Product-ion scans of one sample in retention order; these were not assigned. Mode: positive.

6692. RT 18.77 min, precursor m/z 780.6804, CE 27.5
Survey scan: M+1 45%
548.748	32
416.452	31
146.982	36
91.956	37
91.950	100
60.081	96
60.056	93

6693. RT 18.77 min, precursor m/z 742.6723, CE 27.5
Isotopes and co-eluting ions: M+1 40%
618.017	34
603.954	31
524.464	39
523.464	44
461.358	29
444.986	37
184.179	41
161.035	34
95.086	51
91.949	100
57.070	33

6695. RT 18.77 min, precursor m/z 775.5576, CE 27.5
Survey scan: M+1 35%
717.600	21
245.929	19
91.953	51
91.948	14
80.948	100

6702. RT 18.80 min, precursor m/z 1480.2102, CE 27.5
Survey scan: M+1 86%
592.386	100
539.588	92
336.211	76
114.101	79

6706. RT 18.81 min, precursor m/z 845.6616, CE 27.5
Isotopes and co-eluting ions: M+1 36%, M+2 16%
845.656	91
612.520	25
253.804	25
184.074	41
151.129	24
91.953	100

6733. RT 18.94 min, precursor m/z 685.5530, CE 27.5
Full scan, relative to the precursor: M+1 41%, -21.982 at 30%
685.553	28
459.055	12
317.209	100
284.189	12
91.951	34
56.969	9

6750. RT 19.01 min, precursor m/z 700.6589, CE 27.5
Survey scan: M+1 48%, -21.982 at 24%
700.660	100
549.161	6
399.789	5
298.998	5
225.896	6
105.038	5
93.948	7
91.953	21
76.006	6

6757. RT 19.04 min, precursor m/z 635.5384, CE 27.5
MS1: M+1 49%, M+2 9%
381.107	21
267.223	22
267.194	100
154.028	23
91.955	27
91.950	56
57.959	17

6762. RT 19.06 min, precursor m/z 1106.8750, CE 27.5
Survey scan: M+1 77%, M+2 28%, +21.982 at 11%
404.834	5
330.935	5
197.867	4
184.074	100
109.102	4
91.952	14
86.097	7

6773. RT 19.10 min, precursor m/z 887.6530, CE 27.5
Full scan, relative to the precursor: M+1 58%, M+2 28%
873.639	34
792.201	32
751.985	32
647.368	33
393.858	34
304.209	35
293.972	28
221.946	30
184.783	32
184.075	30
180.902	30
111.032	27
91.950	100
81.955	30

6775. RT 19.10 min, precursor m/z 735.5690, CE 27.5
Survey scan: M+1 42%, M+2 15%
735.566	42
455.214	9
367.225	100
321.116	8
268.787	7
195.116	8
164.057	8
141.020	7
97.899	9
91.952	32
90.032	7

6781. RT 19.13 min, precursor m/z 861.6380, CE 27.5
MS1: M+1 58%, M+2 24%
737.226	29
693.659	37
649.188	33
394.418	32
355.038	30
247.062	27
227.955	26
184.075	58
91.951	100

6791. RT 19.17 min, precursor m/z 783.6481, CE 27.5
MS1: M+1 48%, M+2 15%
783.650	97
770.052	28
582.756	24
505.917	24
184.074	100
174.066	23
142.881	22
91.953	83
78.088	17

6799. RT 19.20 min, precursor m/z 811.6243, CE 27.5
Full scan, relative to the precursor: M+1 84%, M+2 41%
779.761	17
643.868	17
643.761	14
603.507	22
570.408	17
503.667	17
375.724	15
337.081	16
185.078	19
184.074	100
172.790	15
91.953	50

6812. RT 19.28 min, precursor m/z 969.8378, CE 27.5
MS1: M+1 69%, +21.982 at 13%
941.189	3
646.916	2
552.201	2
514.528	3
308.847	2
282.280	4
208.189	2
184.074	100
166.979	2
114.909	2
100.858	2
91.950	9
86.097	6
81.070	2

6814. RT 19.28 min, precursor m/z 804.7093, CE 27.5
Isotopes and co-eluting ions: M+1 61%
519.444	88
507.444	100
219.099	52
219.045	50
184.075	66
109.101	69
97.101	61
95.086	79
91.953	53

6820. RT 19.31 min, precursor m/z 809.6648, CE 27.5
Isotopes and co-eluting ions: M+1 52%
809.659	72
790.897	39
712.248	40
584.073	35
559.053	41
409.228	34
184.074	42
91.955	62
91.949	100

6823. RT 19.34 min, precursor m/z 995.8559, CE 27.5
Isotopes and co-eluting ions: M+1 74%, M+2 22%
636.740	3
422.504	3
342.372	3
274.235	3
264.268	6
240.964	3
187.843	3
184.074	100
180.085	2
91.951	10
91.090	2
86.096	4
78.987	2

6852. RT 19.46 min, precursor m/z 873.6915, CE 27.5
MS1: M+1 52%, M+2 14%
873.699	100
781.459	10
697.404	9
619.468	15
569.455	16
547.476	12
431.374	10
331.079	9
327.231	10
184.074	12
116.893	9
95.086	8
91.949	21
66.095	8

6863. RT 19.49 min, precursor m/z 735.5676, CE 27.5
689.116	32
634.959	38
578.408	29
399.020	33
367.224	43
183.048	28
155.103	28
91.950	100

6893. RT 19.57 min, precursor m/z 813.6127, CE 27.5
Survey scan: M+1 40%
745.634	100
545.454	10
523.473	14
517.421	14
495.441	7
489.391	13
467.406	10
461.362	6
439.378	6
184.074	74
117.932	5
109.102	6
91.952	11
90.977	13

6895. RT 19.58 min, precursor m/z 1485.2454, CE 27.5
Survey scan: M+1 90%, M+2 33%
754.430	100
725.297	91
625.299	94
500.868	89
340.856	91
190.911	86

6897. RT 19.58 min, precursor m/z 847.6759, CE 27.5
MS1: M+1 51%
847.672	76
622.639	24
184.075	25
91.953	100

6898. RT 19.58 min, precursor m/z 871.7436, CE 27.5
683.333	18
589.271	20
340.869	17
91.950	100

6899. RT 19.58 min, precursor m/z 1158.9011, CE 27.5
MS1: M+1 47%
944.315	6
617.773	6
322.857	6
184.074	100
125.001	8
91.953	24
86.097	8

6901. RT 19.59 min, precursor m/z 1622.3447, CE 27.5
899.715	100
873.701	62
779.193	53
754.382	44
325.142	39
247.285	31
238.088	29
214.983	33
212.686	30
173.244	30
168.538	27
163.340	26
161.781	29
140.000	24

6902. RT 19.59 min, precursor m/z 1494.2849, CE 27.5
771.649	100
745.634	52
571.471	6
549.489	6
545.454	4
543.440	8
523.474	5
521.459	5
517.424	5
515.413	2
495.440	3
489.393	10
467.411	9
109.102	2

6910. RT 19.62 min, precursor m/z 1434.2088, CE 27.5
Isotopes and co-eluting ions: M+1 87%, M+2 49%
1392.133	5
1354.251	5
970.584	5
968.166	5
745.626	18
744.641	5
711.570	100
711.456	8
667.928	5
552.000	6
479.161	6
343.225	72
182.827	5
122.014	5

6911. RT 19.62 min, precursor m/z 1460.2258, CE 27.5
771.654	43
711.572	100
554.725	9
343.225	66

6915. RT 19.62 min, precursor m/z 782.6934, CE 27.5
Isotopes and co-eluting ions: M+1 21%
571.163	11
455.437	9
184.074	100
156.880	8
91.953	57
91.947	19
60.081	69
60.056	35

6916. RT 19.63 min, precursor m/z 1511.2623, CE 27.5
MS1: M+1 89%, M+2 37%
956.823	88
562.524	100
561.614	87
561.527	86
363.636	78
352.969	83
160.590	73
159.829	88
146.812	100
141.784	80
124.589	75

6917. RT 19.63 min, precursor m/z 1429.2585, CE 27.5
644.786	49
565.668	62
548.812	45
523.472	63
390.005	49
370.354	59
369.353	100
119.125	44
109.102	68

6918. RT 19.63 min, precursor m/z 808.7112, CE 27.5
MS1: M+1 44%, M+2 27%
558.151	16
522.868	15
401.707	14
393.948	14
280.828	15
246.075	13
184.074	61
91.953	100
64.007	13
60.081	40
60.056	49

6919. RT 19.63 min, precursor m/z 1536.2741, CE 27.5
1462.438	80
1417.085	89
1164.408	80
922.381	100
766.311	72
661.086	72
297.118	69
255.239	72
199.367	83
175.880	66
130.404	66

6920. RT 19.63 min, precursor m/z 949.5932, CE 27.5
653.317	19
390.816	18
224.876	17
183.843	23
177.108	19
162.822	21
158.965	73
91.952	74
90.977	100

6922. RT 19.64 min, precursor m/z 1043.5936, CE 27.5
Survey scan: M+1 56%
750.542	28
465.411	25
256.030	28
226.952	95
158.965	52
91.954	100
91.948	50
90.977	40

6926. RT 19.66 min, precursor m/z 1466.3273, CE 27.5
1399.594	71
1068.315	57
926.221	61
524.475	100
496.449	79
175.018	51
138.068	68
130.153	55

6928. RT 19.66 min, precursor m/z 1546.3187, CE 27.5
824.684	100
823.680	92
798.669	61
797.664	57
772.653	30
771.651	33
746.635	17
745.636	24
623.504	9
569.459	9
543.440	12
542.432	10
541.426	17
521.458	9

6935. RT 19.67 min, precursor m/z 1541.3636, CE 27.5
1193.435	48
601.516	68
575.509	48
522.457	73
521.457	74
520.448	55
519.441	100
496.446	55
467.416	44
358.113	38
337.514	38
226.283	42
224.826	40
131.543	39

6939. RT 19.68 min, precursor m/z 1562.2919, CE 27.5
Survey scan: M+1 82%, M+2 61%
1525.659	94
746.035	71
723.135	100
484.290	66
339.131	59
336.645	58
269.043	52
233.594	46
223.201	53
172.384	47
132.210	49

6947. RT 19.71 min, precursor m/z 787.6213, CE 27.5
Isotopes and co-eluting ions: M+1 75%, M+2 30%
637.338	8
556.325	8
185.078	20
184.074	100
164.887	6
162.952	7
99.873	7
96.025	8
91.956	13
91.950	48
70.094	7

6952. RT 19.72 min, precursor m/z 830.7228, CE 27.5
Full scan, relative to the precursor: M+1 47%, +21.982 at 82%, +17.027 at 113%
673.199	44
593.023	42
435.742	43
194.816	39
184.074	100
85.029	34
65.891	32
63.095	36
61.091	30

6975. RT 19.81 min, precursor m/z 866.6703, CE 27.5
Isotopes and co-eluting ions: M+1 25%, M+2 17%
240.968	24
232.935	21
197.082	21
111.978	20
91.951	100

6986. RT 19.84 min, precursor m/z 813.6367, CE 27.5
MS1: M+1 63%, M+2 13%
713.674	8
315.830	8
276.822	7
265.275	10
264.269	18
191.965	8
185.077	8
184.074	100
91.953	39

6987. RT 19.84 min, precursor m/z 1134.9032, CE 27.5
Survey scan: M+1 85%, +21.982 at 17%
865.797	6
434.040	5
184.074	100
91.950	22
86.096	7

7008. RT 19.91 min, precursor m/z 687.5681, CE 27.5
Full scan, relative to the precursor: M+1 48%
687.570	62
585.305	2
469.223	2
452.835	2
429.964	3
319.225	100
307.259	2
275.236	4
154.962	2
102.999	2
91.953	9
70.998	2
68.902	2
54.920	2

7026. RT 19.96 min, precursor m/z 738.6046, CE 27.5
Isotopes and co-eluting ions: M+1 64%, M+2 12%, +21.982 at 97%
440.054	57
369.242	77
339.414	55
312.233	50
231.883	46
142.061	39
91.955	69
91.950	100

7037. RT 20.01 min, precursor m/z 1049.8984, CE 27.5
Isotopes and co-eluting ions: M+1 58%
1013.570	2
265.272	4
264.269	10
184.074	100
125.000	1
91.956	3
91.950	6
91.080	1
86.097	8
77.034	1

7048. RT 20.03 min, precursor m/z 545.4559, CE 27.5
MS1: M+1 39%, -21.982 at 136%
445.667	55
442.836	54
298.809	56
283.121	53
221.233	64
121.911	53
110.090	44
95.086	59
91.954	100
91.948	91

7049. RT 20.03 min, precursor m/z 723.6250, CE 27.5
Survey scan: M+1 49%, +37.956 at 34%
723.630	100
495.265	42
482.676	27
236.910	20
175.078	24
115.037	22
93.056	20
91.952	76

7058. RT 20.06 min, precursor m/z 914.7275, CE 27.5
914.727	92
494.051	37
172.909	28
102.050	32
91.955	57
91.949	100
81.070	35

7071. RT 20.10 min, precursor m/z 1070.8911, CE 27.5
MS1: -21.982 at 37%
1070.893	100
911.992	9
908.068	9
791.237	9
779.295	8
664.125	9
576.095	8
519.530	10
307.297	9
243.269	9
220.090	8
184.074	14
130.830	7
91.953	16

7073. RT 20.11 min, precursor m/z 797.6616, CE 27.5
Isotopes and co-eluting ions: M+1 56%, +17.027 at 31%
797.654	60
445.706	28
333.105	31
308.308	27
175.029	27
113.145	27
93.955	24
91.953	100
71.086	25
61.949	20

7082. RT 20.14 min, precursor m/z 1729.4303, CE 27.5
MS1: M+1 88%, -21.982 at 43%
1159.522	41
969.232	50
952.753	67
951.741	72
902.738	49
901.728	100
876.711	76
875.715	70
850.698	53
683.127	35
557.437	34
478.268	35
433.700	35
347.900	29

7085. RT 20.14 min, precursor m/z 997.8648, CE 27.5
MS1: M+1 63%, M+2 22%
673.871	5
292.916	5
184.074	100
125.001	4
91.951	13

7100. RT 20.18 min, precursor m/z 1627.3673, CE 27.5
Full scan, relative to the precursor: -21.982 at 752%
876.721	59
875.717	57
850.701	86
849.698	100
825.702	49
799.683	38
604.541	27
578.525	30
576.514	38
551.496	28
549.490	61
523.465	89
522.466	71
521.462	64

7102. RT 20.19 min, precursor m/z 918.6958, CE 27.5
392.922	35
380.372	34
241.227	36
198.180	31
91.954	100
91.948	55
82.029	29

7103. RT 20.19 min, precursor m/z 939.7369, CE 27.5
939.734	100
91.955	59
91.949	76
85.071	31

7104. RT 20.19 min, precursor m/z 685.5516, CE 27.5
630.562	31
428.098	29
332.024	29
317.209	100
291.889	26
281.907	27
248.005	28
91.951	71
76.889	22

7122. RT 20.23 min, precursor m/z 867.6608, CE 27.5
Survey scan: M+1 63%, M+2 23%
819.165	5
799.680	100
599.505	6
577.518	9
543.442	8
517.425	9
495.443	9
109.102	5
109.079	5
91.953	21
90.977	10

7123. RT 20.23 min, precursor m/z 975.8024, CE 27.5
584.772	35
423.858	35
209.234	35
135.117	35
132.090	35
119.086	51
107.086	40
95.086	67
93.070	46
91.955	60
91.949	100
83.086	33
81.070	58
79.055	33

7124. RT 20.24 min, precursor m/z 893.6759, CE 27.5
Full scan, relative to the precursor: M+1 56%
825.696	100
600.599	6
597.487	5
571.470	7
543.436	10
193.138	6
141.877	5
91.952	48

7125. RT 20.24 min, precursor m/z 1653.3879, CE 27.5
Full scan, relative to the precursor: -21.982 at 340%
1289.223	12
902.732	61
901.725	100
876.721	17
875.714	22
850.709	21
602.527	13
597.497	12
576.510	20
575.509	14
550.489	15
549.488	21
548.476	19
522.465	11

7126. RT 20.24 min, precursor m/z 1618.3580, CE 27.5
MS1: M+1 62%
1298.576	29
1250.396	33
799.684	100
773.673	52
600.279	27
471.536	26
445.134	24
404.620	23
356.656	26
313.808	22
313.593	26
200.723	21
194.788	18
152.283	18

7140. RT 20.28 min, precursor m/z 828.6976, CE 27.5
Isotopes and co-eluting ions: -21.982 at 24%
828.708	100
494.019	11
439.733	9
335.837	11
135.119	11
117.889	9
91.952	38
91.947	7
72.932	7
61.910	7
58.967	7

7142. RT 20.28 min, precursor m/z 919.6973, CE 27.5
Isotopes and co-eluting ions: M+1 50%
851.712	100
810.560	10
653.113	9
582.192	9
575.508	10
564.532	9
218.807	9
209.126	7
164.171	8
108.137	7
91.950	32
90.951	7
66.039	7

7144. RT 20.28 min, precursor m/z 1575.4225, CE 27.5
825.700	100
799.681	45
536.588	40
524.474	45
523.473	71
522.466	78
521.460	39
495.437	44
391.349	35
346.287	34
265.598	31
183.174	31
174.609	29
138.261	29

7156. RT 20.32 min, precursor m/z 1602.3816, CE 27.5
852.715	85
851.712	100
826.699	64
825.697	73
800.683	33
799.680	49
774.667	19
773.665	21
597.488	12
575.510	7
571.469	10
569.456	9
547.472	8
543.441	10

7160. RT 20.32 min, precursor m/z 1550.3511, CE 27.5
800.684	83
799.681	100
774.667	47
773.667	55
599.501	7
577.524	7
571.476	6
545.457	8
543.442	12
523.475	7
521.458	7
518.429	7
517.425	16
495.445	11

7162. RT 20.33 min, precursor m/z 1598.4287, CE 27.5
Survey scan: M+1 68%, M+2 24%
603.541	25
577.523	35
576.509	36
575.506	94
551.508	23
550.492	48
549.490	100
548.478	46
547.474	73
523.474	67
522.462	36
521.458	91
496.447	32
495.442	85

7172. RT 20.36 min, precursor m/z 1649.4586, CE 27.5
603.536	30
601.522	58
577.523	29
576.508	56
575.504	100
573.494	42
550.493	33
549.490	54
548.477	26
547.474	69
523.474	33
522.458	21
521.458	33
495.443	21

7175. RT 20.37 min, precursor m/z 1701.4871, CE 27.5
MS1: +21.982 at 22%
601.518	71
599.513	37
575.504	100
573.492	44
549.488	36
547.474	35
541.182	16
429.051	15
339.290	22
276.037	15
242.218	13
216.864	14
135.117	14
121.102	13

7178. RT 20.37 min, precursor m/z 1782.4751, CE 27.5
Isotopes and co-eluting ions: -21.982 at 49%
1512.359	14
954.760	70
953.764	97
928.748	51
927.744	100
878.737	16
877.736	34
852.726	12
851.717	19
673.525	12
649.521	18
647.506	14
623.504	14
412.847	11

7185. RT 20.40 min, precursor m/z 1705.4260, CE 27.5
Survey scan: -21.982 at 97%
1434.608	27
1271.542	26
954.771	84
953.743	100
928.751	40
927.736	63
243.651	18
180.434	16
178.987	13
154.473	16
140.123	16
137.338	14

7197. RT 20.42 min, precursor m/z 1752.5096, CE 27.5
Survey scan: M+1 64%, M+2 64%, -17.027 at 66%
551.407	100
349.658	89
273.653	89
270.455	76
220.171	70
195.411	76
165.055	87
132.889	61
128.272	60
120.533	59

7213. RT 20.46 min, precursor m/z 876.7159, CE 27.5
876.712	55
580.529	43
579.515	47
578.519	40
577.512	76
576.505	39
109.101	73
97.101	54
95.086	87
91.949	100
83.086	53
81.070	78
69.070	71
67.055	56

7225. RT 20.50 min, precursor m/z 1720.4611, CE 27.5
1411.141	19
1085.796	20
904.748	71
903.736	100
878.735	68
877.736	83
866.735	30
865.728	45
839.714	41
621.490	28
575.507	23
476.226	19
279.176	18
242.045	15

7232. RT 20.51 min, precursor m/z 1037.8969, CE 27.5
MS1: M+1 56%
763.902	7
184.074	100
91.951	17
88.871	5

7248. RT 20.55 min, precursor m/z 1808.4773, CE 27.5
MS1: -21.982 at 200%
1214.932	39
953.765	100
927.747	85
903.740	47
575.507	42
339.290	36
219.211	26
175.027	19
157.995	18
134.569	16

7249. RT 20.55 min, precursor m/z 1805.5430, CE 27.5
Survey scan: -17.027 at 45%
625.520	57
603.541	79
601.524	59
577.521	37
575.505	100
395.055	28
368.154	30
359.939	29
339.291	69
265.254	26
205.195	20
173.703	20
164.719	21
135.117	26

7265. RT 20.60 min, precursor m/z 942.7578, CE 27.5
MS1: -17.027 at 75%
942.764	96
650.523	13
636.507	20
619.579	14
608.681	14
373.288	12
339.294	21
264.270	30
261.919	12
173.998	13
91.952	100

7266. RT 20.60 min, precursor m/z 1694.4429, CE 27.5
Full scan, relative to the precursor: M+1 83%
1654.953	49
1120.681	44
929.761	69
903.746	100
477.102	38
444.048	36
385.527	36
339.290	36
338.588	39
323.940	32
293.835	37
161.438	25
151.043	24
131.272	24

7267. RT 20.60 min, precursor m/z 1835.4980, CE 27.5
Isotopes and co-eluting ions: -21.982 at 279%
1463.822	32
979.786	38
953.767	100
929.774	36
903.742	59
752.103	29
726.698	30
647.502	29
604.544	41
431.825	26
379.052	25
342.064	24
271.237	23
199.274	21

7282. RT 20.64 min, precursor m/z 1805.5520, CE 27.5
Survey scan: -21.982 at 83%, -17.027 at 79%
1339.423	46
1283.466	52
852.517	58
822.439	47
722.674	44
625.520	73
603.535	100
577.520	74
575.508	48
389.280	37
339.292	63
282.192	39
234.660	36
190.263	39

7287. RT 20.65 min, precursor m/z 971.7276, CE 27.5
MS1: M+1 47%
948.294	22
903.743	100
622.797	20
594.929	21
91.953	27
81.070	19
78.940	19
71.916	18

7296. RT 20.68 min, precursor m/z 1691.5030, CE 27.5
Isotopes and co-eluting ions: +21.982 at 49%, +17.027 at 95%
880.747	70
879.744	100
835.758	28
834.756	46
626.523	4
625.518	11
604.542	3
603.538	9
598.493	9
597.487	21
592.531	9
576.509	6
575.505	14
570.548	8

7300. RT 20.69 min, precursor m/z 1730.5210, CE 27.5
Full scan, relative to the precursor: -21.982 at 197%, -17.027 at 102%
625.524	20
603.536	54
601.524	18
578.522	39
577.522	100
576.510	18
575.505	76
550.495	16
549.490	59
339.291	35
313.275	24
265.253	21
203.180	19
121.101	17

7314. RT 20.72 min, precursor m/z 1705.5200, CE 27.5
603.537	45
601.521	40
577.521	55
575.505	100
549.490	52
339.290	6
265.253	13
247.242	5
239.237	4
237.222	4
149.133	4
135.117	7
123.117	5
121.102	6

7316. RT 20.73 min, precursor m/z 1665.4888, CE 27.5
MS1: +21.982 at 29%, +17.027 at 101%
854.732	83
853.728	100
835.759	46
834.756	65
599.505	7
597.486	10
593.540	5
592.531	16
575.504	5
572.478	5
571.556	5
571.473	12
570.550	12
549.490	10

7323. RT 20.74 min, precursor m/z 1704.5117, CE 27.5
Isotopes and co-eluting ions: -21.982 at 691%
1434.298	24
768.733	19
731.452	21
625.534	21
601.523	27
578.524	24
577.519	100
575.507	70
549.488	34
340.749	16
229.247	14
206.935	16
144.983	11
119.486	12

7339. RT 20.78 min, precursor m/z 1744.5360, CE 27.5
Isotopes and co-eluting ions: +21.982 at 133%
1637.202	32
932.776	37
931.769	100
930.756	52
796.511	32
577.521	52
343.732	23
339.291	37
264.269	34
161.845	20
154.533	17
153.751	17
141.966	17
129.346	16

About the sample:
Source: Mus musculus
MS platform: Thermo Q Exactive Orbitrap
Material: blood plasma
Medium: linoleic acid-enriched diet
Treatment: dimethyl fumarate
Sample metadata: diet: LA; sample source: Plasma
Study: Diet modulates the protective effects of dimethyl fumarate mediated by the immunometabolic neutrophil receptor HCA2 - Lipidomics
